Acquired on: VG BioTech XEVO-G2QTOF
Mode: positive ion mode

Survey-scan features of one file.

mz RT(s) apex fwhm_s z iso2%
377.328 669 1.6e3 4 - -
503.336 670 9.2e2 1 1 -
377.325 670 8.1e2 1 - -
679.440 670 7.2e2 1 - -
614.483 670 1.0e3 3 - -
620.264 671 2.5e3 5 - -
547.360 671 8.5e2 1 - -
614.491 671 7.6e2 1 - -
256.264 671 1.1e3 2 1 -
621.272 671 1.7e4 2 1 -
1241.536 672 1.9e3 2 1 32
591.388 672 8.9e2 4 - -
547.362 672 7.9e2 1 - -
660.233 672 7.4e2 2 1 -
679.442 672 6.7e2 7 - -
270.281 673 3.6e3 2 1 -
459.309 673 9.7e2 4 - -
526.431 673 1.0e3 4 - -
282.280 674 1.3e4 2 1 -
503.336 674 1.0e3 5 - -
547.356 674 7.1e2 3 - -
591.385 675 6.9e2 2 - -
279.093 675 9.5e2 4 - -
591.388 676 6.9e2 2 - -
536.165 676 1.2e3 3 - -
593.276 676 1.6e3 2 - -
559.093 676 6.9e2 3 1 -
557.096 677 1.6e3 3 - -
537.167 677 7.3e2 3 - -
558.098 677 7.7e2 2 - -
415.287 677 7.9e2 1 - -
537.172 677 6.9e2 1 - -
279.096 678 7.2e2 2 - -
415.282 678 8.6e2 7 - -
271.187 679 7.2e2 1 - -
273.171 679 7.1e2 1 - -
591.386 679 7.5e2 4 - -
375.216 680 8.6e2 6 1 -
503.337 681 8.1e2 3 - -
271.189 682 1.2e3 9 - -
